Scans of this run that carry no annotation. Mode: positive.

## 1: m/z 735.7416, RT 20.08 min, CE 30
++++ [over 50%]: 88.112
+++ [15 to 50%]: 102.129 102.480 174.974

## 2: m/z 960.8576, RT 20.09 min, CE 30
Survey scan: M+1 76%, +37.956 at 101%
++++ [over 50%]: 102.128 329.192 631.570 664.762
+++ [15 to 50%]: 683.909

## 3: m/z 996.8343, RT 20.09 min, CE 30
++++ [over 50%]: 310.310
++ [4 to 15%]: 260.907 280.257 415.501 589.555

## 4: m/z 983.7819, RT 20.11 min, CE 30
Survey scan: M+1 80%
++++ [over 50%]: 310.312 399.404 981.209
+++ [15 to 50%]: 135.579

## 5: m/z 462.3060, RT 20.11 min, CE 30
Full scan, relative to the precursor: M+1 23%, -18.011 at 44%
++++ [over 50%]: 88.112
+++ [15 to 50%]: 102.128
++ [4 to 15%]: 57.585 78.060 140.671

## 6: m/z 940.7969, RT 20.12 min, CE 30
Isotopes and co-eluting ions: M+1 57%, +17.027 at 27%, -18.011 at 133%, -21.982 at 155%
++++ [over 50%]: 102.128 136.925 207.967 233.175 601.519 602.529 603.532 719.152 893.272

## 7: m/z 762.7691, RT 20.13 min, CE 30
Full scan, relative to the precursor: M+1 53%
++++ [over 50%]: 102.127

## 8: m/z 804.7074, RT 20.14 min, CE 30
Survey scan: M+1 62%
++++ [over 50%]: 109.100 184.073 603.522 672.853

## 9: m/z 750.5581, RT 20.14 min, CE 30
++++ [over 50%]: 88.112
++ [4 to 15%]: 89.115 102.127

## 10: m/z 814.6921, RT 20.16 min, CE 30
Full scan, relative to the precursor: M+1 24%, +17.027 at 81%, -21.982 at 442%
++++ [over 50%]: 184.073 529.421 547.475 557.451
+++ [15 to 50%]: 85.995 103.037 107.085 549.486

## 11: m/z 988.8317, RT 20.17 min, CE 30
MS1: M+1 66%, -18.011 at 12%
++++ [over 50%]: 131.042 290.889 452.709 493.524

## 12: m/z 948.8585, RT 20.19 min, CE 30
++++ [over 50%]: 102.128 112.110 265.722 614.315 662.273

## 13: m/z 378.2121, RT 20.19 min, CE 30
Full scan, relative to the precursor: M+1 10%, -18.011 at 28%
++++ [over 50%]: 88.112 99.044
+++ [15 to 50%]: 71.033 132.829 301.768

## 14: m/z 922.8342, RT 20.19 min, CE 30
++++ [over 50%]: 98.738 156.214 299.364 604.544

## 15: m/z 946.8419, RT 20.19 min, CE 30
++++ [over 50%]: 102.128 105.069 131.086 182.186 414.963 457.807 603.530 615.533 629.560

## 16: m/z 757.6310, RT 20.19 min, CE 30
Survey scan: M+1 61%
++++ [over 50%]: 757.634
+++ [15 to 50%]: 184.073 188.130 303.709 395.165 563.012 580.049 735.065

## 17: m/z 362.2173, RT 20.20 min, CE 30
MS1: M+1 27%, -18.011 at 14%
++++ [over 50%]: 88.112
+++ [15 to 50%]: 65.142 118.446 129.235 136.897 170.712 238.379

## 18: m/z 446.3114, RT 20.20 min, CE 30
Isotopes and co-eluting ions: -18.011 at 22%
++++ [over 50%]: 88.112
+++ [15 to 50%]: 102.128
++ [4 to 15%]: 232.942 242.048

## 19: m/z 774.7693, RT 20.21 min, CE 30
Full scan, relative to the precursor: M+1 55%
++++ [over 50%]: 88.112

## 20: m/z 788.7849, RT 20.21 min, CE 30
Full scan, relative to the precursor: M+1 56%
++++ [over 50%]: 102.128
++ [4 to 15%]: 88.112 184.074

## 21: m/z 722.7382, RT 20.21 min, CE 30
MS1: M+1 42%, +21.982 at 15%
++++ [over 50%]: 88.112
+++ [15 to 50%]: 87.256 168.275 521.041

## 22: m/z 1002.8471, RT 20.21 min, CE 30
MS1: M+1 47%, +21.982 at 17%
++++ [over 50%]: 107.952 428.669 696.099 709.390

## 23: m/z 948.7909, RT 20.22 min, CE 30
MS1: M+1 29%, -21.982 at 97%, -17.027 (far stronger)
++++ [over 50%]: 324.364 376.180 489.334 574.209 638.004 791.231

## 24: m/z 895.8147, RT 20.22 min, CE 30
++++ [over 50%]: 95.085 97.101 109.101 112.120 121.102 173.130 458.987 562.936 575.500 578.530 592.546

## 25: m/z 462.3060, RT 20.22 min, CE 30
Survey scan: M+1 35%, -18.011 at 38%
++++ [over 50%]: 88.112 102.127
++ [4 to 15%]: 72.191 239.195

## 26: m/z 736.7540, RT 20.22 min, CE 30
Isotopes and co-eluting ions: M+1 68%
++++ [over 50%]: 88.112 102.128
+++ [15 to 50%]: 397.133 578.559

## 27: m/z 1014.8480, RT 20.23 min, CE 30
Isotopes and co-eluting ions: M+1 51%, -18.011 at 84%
++++ [over 50%]: 606.552 607.555
+++ [15 to 50%]: 310.311 311.313 605.550
++ [4 to 15%]: 247.795 308.809 457.959 628.294

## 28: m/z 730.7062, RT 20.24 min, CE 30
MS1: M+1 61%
++++ [over 50%]: 95.086 154.109 240.191 289.252 339.293 357.781 562.817

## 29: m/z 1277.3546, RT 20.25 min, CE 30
++++ [over 50%]: 149.045 221.084 225.043 239.095 281.051 299.062 355.070 359.029
+++ [15 to 50%]: 222.085 282.051 285.009 300.063 341.017 356.070 357.067 360.029 415.036 429.090

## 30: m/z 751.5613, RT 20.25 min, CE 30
++++ [over 50%]: 88.112
++ [4 to 15%]: 89.115

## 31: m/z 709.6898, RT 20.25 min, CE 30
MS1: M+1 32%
++++ [over 50%]: 102.128 115.157 255.250 488.670 561.446 608.391

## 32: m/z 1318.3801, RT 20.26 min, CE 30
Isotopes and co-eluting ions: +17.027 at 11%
++++ [over 50%]: 151.806 507.027 690.022

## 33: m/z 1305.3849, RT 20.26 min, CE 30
++++ [over 50%]: 168.434 185.951 193.143 248.551 374.530

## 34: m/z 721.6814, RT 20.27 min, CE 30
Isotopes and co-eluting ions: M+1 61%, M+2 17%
++++ [over 50%]: 80.455 89.193 232.245 718.509

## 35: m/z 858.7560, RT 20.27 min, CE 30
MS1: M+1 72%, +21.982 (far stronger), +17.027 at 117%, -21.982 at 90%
++++ [over 50%]: 184.073 259.256 373.363 519.247 782.896

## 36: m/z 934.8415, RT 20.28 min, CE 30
++++ [over 50%]: 135.117 192.995 204.972 354.007 410.140 589.519 603.540 617.553 619.564 792.267
+++ [15 to 50%]: 189.998 349.236

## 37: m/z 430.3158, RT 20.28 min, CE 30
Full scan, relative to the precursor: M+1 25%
++++ [over 50%]: 88.112
+++ [15 to 50%]: 53.447 102.128 197.510 199.493
++ [4 to 15%]: 147.121

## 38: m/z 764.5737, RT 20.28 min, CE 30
++++ [over 50%]: 102.127

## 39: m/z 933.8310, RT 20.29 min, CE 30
++++ [over 50%]: 105.070 107.086 109.101 119.086 121.101 123.117 131.085 133.101 159.117 171.117 325.274 551.928 612.500 613.513 614.525
+++ [15 to 50%]: 202.167 318.200 803.582

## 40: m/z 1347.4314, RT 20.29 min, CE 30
++++ [over 50%]: 213.168 260.676

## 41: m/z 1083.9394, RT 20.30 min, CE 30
++++ [over 50%]: 310.312 589.556
+++ [15 to 50%]: 147.185 254.123 363.729

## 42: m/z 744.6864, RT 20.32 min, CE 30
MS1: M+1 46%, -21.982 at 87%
++++ [over 50%]: 305.246 428.001 486.431 528.460

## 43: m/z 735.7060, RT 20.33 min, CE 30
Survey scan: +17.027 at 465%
++++ [over 50%]: 88.112
++ [4 to 15%]: 201.066 433.157 604.023 655.027

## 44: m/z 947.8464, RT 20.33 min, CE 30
++++ [over 50%]: 107.086 109.101 117.070 121.101 131.085 133.103 615.523 627.525 628.536 850.521 884.713

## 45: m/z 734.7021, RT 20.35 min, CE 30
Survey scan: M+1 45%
++++ [over 50%]: 84.757 88.112 154.747 215.287 452.886

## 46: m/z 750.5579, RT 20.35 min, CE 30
++++ [over 50%]: 88.112
++ [4 to 15%]: 102.128

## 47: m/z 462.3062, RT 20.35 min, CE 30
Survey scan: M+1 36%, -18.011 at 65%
++++ [over 50%]: 88.112 102.127
++ [4 to 15%]: 395.248 413.788

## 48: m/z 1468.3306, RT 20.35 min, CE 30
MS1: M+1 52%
++++ [over 50%]: 538.093 965.879

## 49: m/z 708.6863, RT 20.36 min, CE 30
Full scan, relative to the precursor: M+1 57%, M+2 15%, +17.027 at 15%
++++ [over 50%]: 88.112 172.000 290.259 551.331

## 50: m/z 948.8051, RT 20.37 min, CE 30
++++ [over 50%]: 102.127 146.951 244.224 409.799 432.518 583.026

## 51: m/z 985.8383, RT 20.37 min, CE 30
++++ [over 50%]: 310.311 578.560
+++ [15 to 50%]: 152.039 311.314 577.560 592.568 619.878 940.375

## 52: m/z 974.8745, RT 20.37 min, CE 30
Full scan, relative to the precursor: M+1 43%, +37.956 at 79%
++++ [over 50%]: 205.001 319.613 325.107

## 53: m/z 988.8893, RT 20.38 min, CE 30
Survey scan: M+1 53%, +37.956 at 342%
++++ [over 50%]: 102.982 105.853 355.177 587.515 978.774

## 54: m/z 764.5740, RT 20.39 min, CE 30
++++ [over 50%]: 88.112
++ [4 to 15%]: 102.128

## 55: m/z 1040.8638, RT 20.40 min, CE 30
++++ [over 50%]: 248.132 357.795 622.677

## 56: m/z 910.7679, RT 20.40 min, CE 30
++++ [over 50%]: 95.086 111.284 274.535 480.830 788.792

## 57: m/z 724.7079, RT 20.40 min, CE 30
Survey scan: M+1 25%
++++ [over 50%]: 92.590 108.807 112.480 135.591 141.467 146.691 149.941 165.747 474.612

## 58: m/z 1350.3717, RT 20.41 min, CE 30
++++ [over 50%]: 149.045 221.084 225.043 239.095 281.051 299.061 355.070 359.029
+++ [15 to 50%]: 207.032 222.085 285.010 300.062 341.018 356.071 360.029 415.037 429.089
++ [4 to 15%]: 167.055

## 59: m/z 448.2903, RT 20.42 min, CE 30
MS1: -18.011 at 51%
++++ [over 50%]: 88.112
+++ [15 to 50%]: 102.128
++ [4 to 15%]: 221.879 338.708

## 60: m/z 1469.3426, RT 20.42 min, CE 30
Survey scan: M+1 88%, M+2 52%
++++ [over 50%]: 153.950 158.248

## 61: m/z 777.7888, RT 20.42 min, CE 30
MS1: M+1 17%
++++ [over 50%]: 102.127
++ [4 to 15%]: 103.131 493.426 521.457 535.473 549.488

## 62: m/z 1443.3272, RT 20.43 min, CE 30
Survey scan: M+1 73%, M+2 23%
++++ [over 50%]: 231.752 252.262 287.306 703.136 847.842 864.391

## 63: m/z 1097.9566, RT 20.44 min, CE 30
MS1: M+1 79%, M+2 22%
++++ [over 50%]: 307.300 310.310 589.557
+++ [15 to 50%]: 121.101 543.610 658.543

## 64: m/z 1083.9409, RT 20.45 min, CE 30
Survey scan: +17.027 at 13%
++++ [over 50%]: 310.309
+++ [15 to 50%]: 307.299 437.504 589.558

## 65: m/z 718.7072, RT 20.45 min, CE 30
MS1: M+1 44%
++++ [over 50%]: 88.062 102.128 189.806 262.314 529.921

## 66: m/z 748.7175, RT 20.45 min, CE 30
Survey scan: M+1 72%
++++ [over 50%]: 85.102 86.590

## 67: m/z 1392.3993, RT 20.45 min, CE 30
++++ [over 50%]: 218.148 1288.465

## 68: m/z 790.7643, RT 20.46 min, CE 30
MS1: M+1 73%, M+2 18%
++++ [over 50%]: 88.112

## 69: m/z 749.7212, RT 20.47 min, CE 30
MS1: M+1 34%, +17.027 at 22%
++++ [over 50%]: 88.112
++ [4 to 15%]: 78.830 90.634 102.128 116.399 136.372

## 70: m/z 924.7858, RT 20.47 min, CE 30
++++ [over 50%]: 123.117 145.100 433.804 604.529 605.537 623.499 624.503 643.462 922.399 924.782

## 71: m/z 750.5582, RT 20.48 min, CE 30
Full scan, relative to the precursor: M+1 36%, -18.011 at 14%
++++ [over 50%]: 88.112

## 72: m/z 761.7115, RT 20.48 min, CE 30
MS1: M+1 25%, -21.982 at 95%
++++ [over 50%]: 88.112
+++ [15 to 50%]: 99.858 298.046 533.943

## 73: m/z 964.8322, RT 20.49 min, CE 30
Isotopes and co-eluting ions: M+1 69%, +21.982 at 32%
++++ [over 50%]: 217.499

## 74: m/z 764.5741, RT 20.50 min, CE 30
++++ [over 50%]: 102.127
+++ [15 to 50%]: 88.112

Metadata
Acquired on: Thermo Orbitrap ID-X Tribrid
Run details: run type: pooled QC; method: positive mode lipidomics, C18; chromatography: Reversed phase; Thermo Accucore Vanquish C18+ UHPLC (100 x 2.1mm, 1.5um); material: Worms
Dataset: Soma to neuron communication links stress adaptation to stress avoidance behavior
